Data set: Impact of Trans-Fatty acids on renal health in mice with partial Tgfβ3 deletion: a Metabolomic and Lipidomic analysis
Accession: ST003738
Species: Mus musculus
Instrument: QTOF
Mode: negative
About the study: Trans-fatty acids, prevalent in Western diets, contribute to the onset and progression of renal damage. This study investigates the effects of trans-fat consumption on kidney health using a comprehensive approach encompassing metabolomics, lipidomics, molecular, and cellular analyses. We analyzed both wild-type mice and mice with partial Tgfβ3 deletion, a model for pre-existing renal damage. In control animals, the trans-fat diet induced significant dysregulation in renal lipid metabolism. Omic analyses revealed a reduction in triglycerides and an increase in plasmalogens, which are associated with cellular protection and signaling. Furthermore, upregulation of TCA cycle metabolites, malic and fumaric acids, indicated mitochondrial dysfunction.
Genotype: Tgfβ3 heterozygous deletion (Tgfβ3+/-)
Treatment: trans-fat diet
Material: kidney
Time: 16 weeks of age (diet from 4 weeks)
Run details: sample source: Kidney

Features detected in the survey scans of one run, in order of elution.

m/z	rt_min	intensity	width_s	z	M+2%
100.953	37.31	8.4e2	18	-	-
102.934	37.33	8.5e2	33	-	-
181.976	37.33	8.5e2	16	-	-
253.923	37.38	1.4e3	8	-	-
369.012	37.38	8.7e2	35	-	-
154.990	37.43	2.0e3	25	-	-
235.925	37.43	1.8e3	16	-	-
310.987	37.46	1.0e3	17	-	-
221.966	37.48	9.5e2	5	-	-
327.965	37.50	8.4e2	64	-	-
248.962	37.51	8.4e2	17	-	-
239.905	37.55	2.1e3	210	-	-
256.953	37.66	1.8e3	194	-	-
226.967	37.68	8.6e2	130	-	-
249.979	37.70	1.3e3	111	-	-
176.952	37.76	9.5e2	32	-	-
221.970	37.81	1.1e3	24	-	-
242.978	37.83	8.4e2	7	-	-
310.987	37.85	8.4e2	9	-	-
248.964	37.88	9.4e2	22	-	-
332.175	37.88	8.7e2	67	-	-
236.952	37.90	1.4e3	70	-	-
102.934	37.91	1.1e3	11	-	-
235.925	37.96	1.6e3	22	-	-
218.885	38.01	8.6e2	68	-	-
186.936	38.03	8.6e2	6	-	-
152.994	38.05	1.3e3	17	-	-
236.950	38.05	1.0e3	12	-	-
114.949	38.05	8.9e2	11	-	-
297.904	38.05	8.4e2	13	-	-
151.889	38.06	1.0e3	37	-	-
402.976	38.11	9.9e2	242	-	-
258.987	38.15	9.4e2	16	-	-
310.987	38.15	8.6e2	17	-	-
241.062	38.20	8.5e2	7	-	-
102.934	38.21	1.3e3	12	-	-
221.971	38.25	8.6e2	18	-	-
401.975	38.26	1.0e3	88	-	-
154.991	38.40	1.7e3	26	-	-
221.971	38.41	8.8e2	6	-	-
255.943	38.43	1.2e3	169	-	-
176.950	38.45	9.0e2	47	-	-
122.949	38.48	9.0e2	85	-	-
151.890	38.50	8.7e2	70	-	-
182.916	38.53	9.4e2	13	-	-
146.957	38.58	1.7e3	13	-	-
144.943	38.63	8.4e2	24	-	-
257.007	38.66	1.1e3	103	-	-
292.982	38.66	9.1e2	38	-	-
165.041	38.78	1.1e3	47	-	-
235.925	38.81	1.9e3	52	-	-
310.986	38.86	9.0e2	30	-	-
146.957	38.95	1.5e3	12	-	-
289.908	38.96	9.2e2	10	-	-
117.930	39.00	9.5e2	7	-	-
164.928	39.01	9.1e2	7	-	-
365.920	39.01	8.5e2	36	-	-
310.986	39.05	9.0e2	14	-	-
352.859	39.11	2.2e3	141	-	-
248.964	39.13	1.0e3	38	-	-
61.989	39.20	8.4e2	48	-	-
176.953	39.23	8.9e2	40	-	-
267.048	39.23	8.5e2	115	-	-
292.985	39.30	8.6e2	24	-	-
292.983	39.35	9.7e2	36	-	-
154.991	39.36	1.6e3	10	-	-
297.902	39.46	9.2e2	28	-	-
152.994	39.55	8.5e2	22	-	-
310.986	39.60	9.9e2	13	-	-
257.006	39.60	8.9e2	24	-	-
235.925	39.66	2.1e3	39	-	-
176.953	39.70	8.5e2	17	-	-
93.035	39.86	2.7e3	8	-	-
